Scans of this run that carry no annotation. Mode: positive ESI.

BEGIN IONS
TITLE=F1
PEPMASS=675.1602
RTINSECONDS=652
431.281 100
460.303 98
438.290 90
402.261 88
373.241 83
380.248 79
409.269 77
447.297 68
518.347 68
489.321 68
END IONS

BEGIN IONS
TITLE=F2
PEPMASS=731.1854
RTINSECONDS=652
711.482 100
682.466 100
711.822 85
712.151 75
682.800 65
728.501 65
447.295 54
682.135 52
117.094 52
727.497 50
END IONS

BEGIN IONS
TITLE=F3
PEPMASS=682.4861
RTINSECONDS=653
447.296 100
679.460 99
431.282 87
489.322 83
117.095 82
433.280 77
438.294 70
409.269 69
467.310 67
END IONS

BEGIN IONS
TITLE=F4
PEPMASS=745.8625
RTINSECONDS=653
447.294 100
737.500 94
438.290 92
497.322 90
468.303 85
467.308 84
526.345 82
682.467 81
157.127 80
389.253 77
END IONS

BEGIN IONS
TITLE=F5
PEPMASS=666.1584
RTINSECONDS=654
663.121 100
663.453 67
662.788 55
409.270 46
447.295 46
438.290 43
621.420 42
467.311 37
505.338 37
389.253 36
END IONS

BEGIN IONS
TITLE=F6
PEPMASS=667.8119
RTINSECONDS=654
621.419 100
447.296 94
409.270 73
467.313 70
505.334 68
380.250 68
496.335 67
563.379 64
438.289 63
389.253 62
END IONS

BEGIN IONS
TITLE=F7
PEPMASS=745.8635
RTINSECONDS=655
731.165 100
439.283 94
497.323 89
682.462 86
447.296 83
730.836 83
737.501 77
739.488 72
410.259 71
467.313 71
END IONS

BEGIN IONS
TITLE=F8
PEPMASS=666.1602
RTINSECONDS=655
621.420 100
447.292 97
505.337 93
467.311 88
438.291 83
663.118 77
389.251 72
563.377 69
496.333 62
409.270 59
END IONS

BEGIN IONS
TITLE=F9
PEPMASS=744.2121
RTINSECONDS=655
740.832 100
740.495 94
741.167 70
741.504 51
447.292 28
496.334 28
497.320 27
410.259 26
741.836 26
505.337 24
END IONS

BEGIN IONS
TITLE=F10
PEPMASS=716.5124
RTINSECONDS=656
714.487 100
714.231 91
714.976 75
697.140 71
696.809 60
714.733 59
667.796 52
713.983 44
697.479 41
447.293 38
END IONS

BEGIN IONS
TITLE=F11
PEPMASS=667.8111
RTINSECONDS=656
447.295 100
438.291 89
621.422 88
505.336 86
467.311 83
380.249 80
389.253 76
409.270 75
563.378 73
496.331 65
END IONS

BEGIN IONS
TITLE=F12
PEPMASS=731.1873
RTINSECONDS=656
475.309 100
409.268 88
388.247 76
505.332 75
417.265 73
389.253 70
504.328 68
447.293 68
682.466 66
679.461 63
END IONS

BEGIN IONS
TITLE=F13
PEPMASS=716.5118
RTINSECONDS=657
714.487 100
714.236 67
714.737 58
713.981 46
667.787 42
714.978 39
697.143 39
668.132 39
667.453 36
117.095 35
END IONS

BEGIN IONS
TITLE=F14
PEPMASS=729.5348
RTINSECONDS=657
726.156 100
726.496 99
725.821 62
117.094 42
726.823 36
446.289 36
505.334 35
679.460 34
447.293 34
682.802 33
END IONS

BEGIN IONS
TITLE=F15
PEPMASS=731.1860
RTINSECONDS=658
505.335 100
447.293 94
475.309 88
679.462 76
417.269 74
438.295 72
667.456 71
409.270 70
446.290 69
504.328 66
END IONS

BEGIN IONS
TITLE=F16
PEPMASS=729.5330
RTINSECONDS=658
725.824 100
726.489 99
726.162 90
726.826 51
504.330 49
409.270 44
475.312 43
417.266 40
446.290 38
505.335 37
END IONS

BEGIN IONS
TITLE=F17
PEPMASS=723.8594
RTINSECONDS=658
667.795 100
667.458 91
668.128 59
446.288 26
475.312 21
504.331 19
668.460 19
721.483 19
417.270 18
438.292 18
END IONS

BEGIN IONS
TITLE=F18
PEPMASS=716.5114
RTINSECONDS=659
714.233 100
667.792 83
714.484 77
447.293 66
713.982 65
667.455 63
511.341 56
438.289 56
389.254 56
714.732 55
END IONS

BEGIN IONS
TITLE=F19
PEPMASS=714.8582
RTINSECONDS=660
667.793 100
667.458 91
711.822 80
711.482 76
453.299 64
447.296 58
668.127 52
389.257 48
511.338 45
482.313 44
END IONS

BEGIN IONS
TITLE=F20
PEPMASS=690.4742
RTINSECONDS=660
667.792 100
667.457 91
668.127 71
668.463 31
687.134 16
687.470 14
686.806 13
668.798 13
687.808 7
671.198 6
END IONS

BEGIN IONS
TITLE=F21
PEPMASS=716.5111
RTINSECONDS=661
714.485 100
714.737 96
714.235 89
713.981 74
667.455 67
453.295 63
447.293 60
511.336 59
668.126 58
496.333 57
END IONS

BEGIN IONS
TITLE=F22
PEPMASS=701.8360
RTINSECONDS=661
682.464 100
682.130 59
682.802 55
489.328 25
157.125 25
438.289 24
505.334 22
132.105 22
679.452 21
117.095 21
END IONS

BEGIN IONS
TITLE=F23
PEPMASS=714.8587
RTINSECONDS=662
667.793 100
482.314 75
709.473 70
667.458 69
679.459 68
409.268 62
505.332 61
511.339 60
453.291 60
447.293 59
END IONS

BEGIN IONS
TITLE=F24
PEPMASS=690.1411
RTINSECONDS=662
667.793 100
667.455 86
687.138 72
668.125 65
686.804 59
687.474 38
668.459 30
687.807 22
686.468 20
668.794 14
END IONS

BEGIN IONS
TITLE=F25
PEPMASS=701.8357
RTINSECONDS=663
682.467 100
682.802 70
682.135 56
175.136 51
438.288 45
467.317 45
447.297 42
489.326 35
621.419 32
489.822 31
END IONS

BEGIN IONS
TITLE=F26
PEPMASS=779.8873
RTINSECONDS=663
716.491 100
716.156 56
716.823 55
730.834 50
731.158 47
731.509 45
409.275 28
490.316 28
701.818 27
667.455 26
END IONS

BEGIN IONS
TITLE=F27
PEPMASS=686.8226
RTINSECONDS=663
667.790 100
667.458 94
668.127 52
683.136 36
668.457 22
683.473 20
683.803 11
668.798 9
682.796 8
671.450 7
END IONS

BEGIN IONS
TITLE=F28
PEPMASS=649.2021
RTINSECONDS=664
647.447 100
645.932 80
117.094 58
646.463 51
646.960 51
447.297 47
115.082 45
645.665 43
389.251 41
108.093 36
END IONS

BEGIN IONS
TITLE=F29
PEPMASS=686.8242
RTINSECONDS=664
667.459 100
667.791 93
668.126 52
668.463 22
683.134 19
683.471 17
670.953 10
683.806 10
668.796 9
409.274 9
END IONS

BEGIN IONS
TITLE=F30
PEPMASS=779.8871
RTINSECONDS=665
764.848 100
701.481 89
716.157 66
716.484 66
667.792 57
667.460 54
716.823 53
577.378 52
432.276 52
701.816 49
END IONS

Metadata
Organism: Mus musculus
MS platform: impact
Run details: latitude and longitude as deposited: 32.84 N, 117.26 W; treatment: uninfected control; method: LC-MS C18 positive ESI, maXis Impact; time: day 17 post-infection; infection phase: post; material: feces; health: healthy; extract: 50% methanol
